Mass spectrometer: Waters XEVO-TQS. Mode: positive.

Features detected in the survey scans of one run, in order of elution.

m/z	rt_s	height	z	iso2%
147.770	554	6.6e7	-	-
148.026	554	6.5e7	-	-
147.578	554	6.4e7	-	-
148.154	554	6.3e7	-	-
612.292	554	3.3e7	-	-
172.296	556	9.5e7	-	-
171.464	556	8.6e7	-	-
174.089	556	7.1e7	-	-
173.961	556	7.1e7	-	-
174.025	556	7.1e7	-	-
174.153	556	7.1e7	-	-
173.897	556	6.8e7	-	-
173.833	556	6.7e7	-	-
172.360	556	6.5e7	-	-
173.641	556	6.3e7	-	-
174.217	556	6.3e7	-	-
173.769	556	6.1e7	-	-
173.705	556	6.0e7	-	-
173.577	556	5.2e7	-	-
174.281	556	4.9e7	-	-
699.999	556	4.8e7	-	-
421.824	556	4.3e7	-	-
423.937	556	4.1e7	-	-
423.873	556	4.0e7	-	-
423.809	556	4.0e7	-	-
421.568	556	4.0e7	-	-
421.888	556	3.8e7	-	-
424.001	556	3.7e7	-	-
422.016	556	3.6e7	-	-
421.696	556	3.6e7	-	-
423.553	556	3.5e7	-	-
421.632	556	3.4e7	-	-
424.065	556	3.4e7	-	-
423.617	556	3.4e7	-	-
423.745	556	3.4e7	-	-
422.080	556	3.4e7	-	-
424.129	556	3.3e7	-	-
421.760	556	3.2e7	-	-
421.952	556	3.1e7	-	-
421.504	556	2.9e7	-	-
421.440	556	2.6e7	-	-
699.935	558	5.8e7	-	-
697.631	558	5.7e7	-	-
697.759	558	5.1e7	-	-
697.951	558	5.0e7	-	-
699.487	558	5.0e7	-	-
699.807	558	4.9e7	-	-
697.823	558	4.8e7	-	-
699.423	558	4.8e7	-	-
697.503	558	4.6e7	-	-
697.567	558	4.4e7	-	-
697.439	558	4.4e7	-	-
697.311	558	3.8e7	-	-
265.978	560	4.0e7	-	-
267.707	560	3.9e7	-	-
265.850	560	3.8e7	-	-
265.722	560	3.6e7	-	-
265.914	560	3.6e7	-	-
265.786	560	3.4e7	-	-
266.042	560	3.3e7	-	-
267.771	560	3.3e7	-	-
267.963	560	3.3e7	-	-
267.899	560	3.3e7	-	-
267.643	560	3.2e7	-	-
265.658	560	3.2e7	-	-
267.835	560	3.1e7	-	-
267.451	560	3.1e7	-	-
266.107	560	3.1e7	-	-
265.594	560	3.1e7	-	-
268.028	560	3.0e7	-	-
267.515	560	2.8e7	-	-
265.530	560	2.7e7	-	-
268.091	560	2.7e7	-	-
125.612	562	1.1e8	-	-
166.917	562	1.1e8	-	-
166.725	562	1.0e8	-	-
126.253	562	1.0e8	-	-
166.789	562	1.0e8	-	-
167.237	562	9.0e7	-	-
125.484	562	8.2e7	-	-
141.686	562	4.2e7	-	-
138.676	562	4.2e7	-	-
138.612	562	3.9e7	-	-
267.579	562	2.8e7	-	-
104.287	562	1.4e7	-	-
182.926	564	5.3e7	-	-
183.118	564	5.2e7	-	-
182.862	564	4.8e7	-	-
182.990	564	4.6e7	-	-
182.606	564	4.2e7	-	-
113.957	564	1.7e7	-	-
113.637	564	1.6e7	-	-
114.085	564	1.5e7	-	-
113.893	564	1.5e7	-	-
113.701	564	1.3e7	-	-
114.213	564	1.3e7	-	-
178.060	568	5.7e6	-	-
178.124	568	5.3e6	-	-
233.770	570	3.1e7	-	-
235.947	570	3.0e7	-	-
233.706	570	3.0e7	-	-
235.819	570	2.8e7	-	-
233.642	570	2.7e7	-	-
235.755	570	2.7e7	-	-
235.883	570	2.6e7	-	-
234.090	570	2.6e7	-	-
234.026	570	2.6e7	-	-
236.011	570	2.5e7	-	-
235.691	570	2.4e7	-	-
236.075	570	2.3e7	-	-
235.627	570	2.2e7	-	-
236.139	570	2.2e7	-	-
235.499	570	1.8e7	-	-
236.267	570	1.4e7	-	-
224.357	570	5.6e6	-	-
224.229	570	5.3e6	-	-
171.144	570	5.0e6	-	-
177.867	570	4.1e6	-	-
227.175	570	3.7e6	-	-
195.093	570	3.3e6	-	-
220.707	570	3.3e6	-	-
223.973	572	5.0e6	-	-
177.803	572	4.8e6	-	-
182.158	572	2.8e6	-	-
181.646	572	2.5e6	-	-
133.938	572	2.4e6	-	-
134.130	576	2.3e6	-	-
150.972	578	2.5e6	-	-
151.036	578	2.4e6	-	-
111.588	580	3.1e6	-	-
148.859	580	2.2e6	-	-
110.883	582	9.8e6	-	-
110.947	582	9.5e6	-	-
110.755	582	8.9e6	-	-
110.819	582	8.4e6	-	-
110.627	582	7.4e6	-	-
110.691	582	7.4e6	-	-
110.563	582	6.6e6	-	-
69.832	582	3.5e6	-	-
96.986	582	3.1e6	-	-
194.069	582	2.9e6	-	-
128.942	582	2.8e6	-	-
87.572	582	2.8e6	-	-
97.307	582	2.7e6	-	-
141.686	582	2.3e6	-	-
111.075	584	1.4e7	-	-
111.139	584	1.3e7	-	-
111.011	584	1.1e7	-	-
111.203	584	1.0e7	-	-
87.316	584	7.3e6	-	-
111.396	584	7.3e6	-	-
112.164	584	6.3e6	-	-
112.100	584	6.1e6	-	-
112.292	584	6.0e6	-	-
112.228	584	5.5e6	-	-
111.844	584	5.3e6	-	-
112.036	584	5.3e6	-	-
111.972	584	4.8e6	-	-
111.716	584	4.7e6	-	-
112.676	584	3.4e6	-	-
97.755	584	3.1e6	-	-
113.317	584	3.1e6	-	-
193.812	584	2.9e6	-	-
112.612	584	2.8e6	-	-
112.804	584	2.7e6	-	-
129.199	584	2.5e6	-	-
154.814	584	2.5e6	-	-
130.095	584	2.4e6	-	-
222.692	584	1.6e6	-	-
108.770	586	3.1e6	-	-
141.814	586	2.8e6	-	-
170.631	586	2.4e6	-	-
221.604	586	2.0e6	-	-
126.061	588	7.5e6	-	-
125.869	588	6.5e6	-	-
153.021	588	3.3e6	-	-
152.829	588	3.0e6	-	-
112.548	588	2.8e6	-	-
87.444	588	2.6e6	-	-
87.380	590	6.3e6	-	-
100.701	590	2.5e6	-	-
88.341	590	2.3e6	-	-
142.199	592	3.7e6	-	-
